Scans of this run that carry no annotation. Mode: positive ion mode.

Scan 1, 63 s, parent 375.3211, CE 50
64.1276 78
94.2911 93
105.6896 78
134.0084 97
150.5818 90
246.3311 79
263.6263 96
269.8560 100
278.9305 82
295.4402 80

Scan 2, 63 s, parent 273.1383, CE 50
55.1586 37
77.9619 36
139.8520 38
150.5064 35
180.0799 100

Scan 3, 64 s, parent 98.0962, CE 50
57.0699 100

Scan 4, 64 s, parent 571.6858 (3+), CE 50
444.4550 100
450.3346 100

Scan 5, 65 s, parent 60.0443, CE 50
42.0337 2
43.0178 36
60.0443 100

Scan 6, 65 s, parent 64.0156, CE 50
41.3946 79
42.8639 88
47.3566 86
48.2508 87
49.2151 100
52.1957 83
57.5348 79
58.9432 83
59.4046 84
60.5189 81

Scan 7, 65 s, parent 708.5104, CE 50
210.1534 16
244.7353 13
251.0449 16
327.0782 86
383.1413 56
439.2037 44
495.2660 100
551.3262 84
607.3882 27

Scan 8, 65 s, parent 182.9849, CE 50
49.6884 75
55.0136 86
71.3352 77
106.6103 80
126.1606 76
157.4789 100
160.6458 77
164.5758 86

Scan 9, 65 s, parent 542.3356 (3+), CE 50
229.7890 79
277.5956 100
342.5524 82

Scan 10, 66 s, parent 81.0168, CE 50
63.0066 10
65.9936 19
77.0134 5
77.9624 5
81.0169 100

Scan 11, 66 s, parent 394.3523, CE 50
94.9377 87
129.9381 91
224.8452 91
394.3484 100

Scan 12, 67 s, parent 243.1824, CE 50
79.3655 98
100.7474 86
102.7768 96
109.3041 88
148.9717 100
165.0526 97

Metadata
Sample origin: Homo sapiens (uninfected)
Acquired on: Thermo Orbitrap Exploris 240
This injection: health: uninfected; time: 8 h; material: red blood cells; treatment: vehicle (DMSO); chromatography: HILIC; Atlantis Premier BEH Z-HILIC (100 x 2.1mm, 1.7um)
Data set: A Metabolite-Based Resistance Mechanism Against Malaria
